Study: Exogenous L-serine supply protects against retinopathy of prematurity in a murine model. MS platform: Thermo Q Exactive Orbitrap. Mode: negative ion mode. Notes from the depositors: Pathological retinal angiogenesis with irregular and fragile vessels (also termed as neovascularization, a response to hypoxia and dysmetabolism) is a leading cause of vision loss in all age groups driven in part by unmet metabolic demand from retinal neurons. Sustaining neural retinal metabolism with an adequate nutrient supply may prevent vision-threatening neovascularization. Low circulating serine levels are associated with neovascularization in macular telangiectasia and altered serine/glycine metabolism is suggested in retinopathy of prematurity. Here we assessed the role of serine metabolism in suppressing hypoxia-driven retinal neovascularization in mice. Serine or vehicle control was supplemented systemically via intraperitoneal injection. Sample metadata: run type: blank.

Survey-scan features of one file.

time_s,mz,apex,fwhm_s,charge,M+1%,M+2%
3,96.968,2.6e5,5,-,-,-
3,134.924,1.3e5,5,-,-,-
3,98.966,5.9e4,5,-,-,-
5,137.103,9.5e4,8,-,-,-
5,116.070,3.6e4,7,-,-,-
6,102.055,1.6e5,7,-,-,-
6,130.086,5.3e4,8,-,-,-
6,122.084,3.7e4,8,-,-,-
7,255.232,2.3e6,201,1,16,-
7,112.050,2.0e6,8,1,3,4
7,146.023,1.1e6,6,-,-,-
7,80.964,5.8e5,8,-,-,-
7,73.028,4.9e5,8,-,-,-
7,96.008,4.0e5,5,-,-,-
7,134.046,1.9e5,5,-,-,-
7,241.216,7.2e4,35,-,-,-
7,269.247,4.5e4,49,-,-,-
7,72.008,4.4e4,9,-,-,-
7,122.023,4.3e4,8,-,-,-
9,283.263,1.9e6,202,1,15,-
9,93.033,4.8e5,13,-,-,-
9,116.933,3.3e5,68,-,-,-
9,281.247,1.4e5,202,1,23,-
9,219.174,9.6e4,18,1,16,-
9,253.216,7.1e4,127,-,-,-
9,194.938,6.8e4,18,-,-,-
9,174.953,3.5e4,14,-,-,-
10,172.956,7.2e5,43,-,-,-
10,154.946,3.7e5,67,-,-,-
10,95.979,1.2e5,67,1,12,-
10,232.923,9.6e4,38,-,-,-
10,96.976,9.0e4,34,-,-,-
10,196.993,8.7e4,65,-,-,-
10,173.956,6.2e4,18,-,-,-
10,126.904,5.5e4,68,-,-,-
10,292.890,5.0e4,38,-,-,-
10,310.901,4.0e4,10,-,-,-
12,91.021,1.1e5,13,-,-,-
12,194.904,8.2e4,38,-,-,-
15,116.927,1.2e5,56,-,-,-
20,147.030,5.4e4,16,-,-,-
20,134.046,4.8e4,13,-,-,-
21,82.028,3.0e5,32,-,-,-
21,123.018,4.0e4,32,-,-,-
23,106.059,8.7e4,13,-,-,-
29,499.148,3.7e4,21,-,-,-
31,126.969,8.6e4,386,-,-,-
31,485.132,4.5e4,16,-,-,-
32,149.993,2.4e5,596,-,-,-
32,105.935,7.4e4,94,-,-,-
36,134.046,3.9e4,30,-,-,-
38,117.019,8.2e4,25,-,-,-
38,140.045,7.5e4,26,-,-,-
38,123.030,5.4e4,8,-,-,-
38,177.040,4.0e4,20,-,-,-
40,106.020,1.2e5,9,-,-,-
43,336.897,4.0e4,54,-,-,-
48,203.092,8.9e4,189,-,-,-
48,119.035,5.3e4,134,-,-,-
48,251.104,4.8e4,74,-,-,-
48,257.114,3.6e4,118,-,-,-
49,106.060,1.5e5,20,-,-,-
49,212.093,1.1e5,188,-,-,-
49,143.035,8.0e4,140,-,-,-
49,255.099,6.3e4,124,-,-,-
49,193.072,5.8e4,187,-,-,-
49,164.056,5.4e4,130,-,-,-
49,218.103,5.1e4,126,-,-,-
49,242.103,5.0e4,49,-,-,-
49,107.055,4.9e4,38,-,-,-
49,92.032,4.6e4,110,-,-,-
49,187.080,4.6e4,149,-,-,-
49,215.092,4.4e4,29,-,-,-
49,240.088,3.7e4,121,-,-,-
49,192.088,3.6e4,129,-,-,-
50,166.061,7.3e4,114,-,-,-
50,241.083,6.1e4,126,-,-,-
50,180.076,3.9e4,154,-,-,-
50,217.083,3.8e4,135,-,-,-
50,125.071,3.6e4,98,-,-,-
50,181.050,3.6e4,25,-,-,-
53,147.030,5.9e4,30,-,-,-
53,137.070,3.6e4,130,-,-,-
65,106.059,1.5e5,7,-,-,-
69,107.055,4.1e4,50,-,-,-
71,68.013,2.6e5,61,-,-,-
71,138.066,2.1e5,187,1,8,-
71,190.072,2.1e5,171,1,9,-
71,108.038,1.8e5,172,-,-,-
71,111.055,1.4e5,187,-,-,-
71,146.034,1.2e5,171,-,-,-
71,243.099,8.4e4,156,-,-,-
71,110.043,7.6e4,170,-,-,-
71,237.088,7.1e4,149,-,-,-
71,84.019,6.7e4,74,-,-,-
71,191.056,5.8e4,189,-,-,-
71,178.072,4.7e4,144,-,-,-
71,176.045,3.9e4,28,-,-,-
71,134.046,3.9e4,16,-,-,-
71,139.061,3.9e4,101,-,-,-
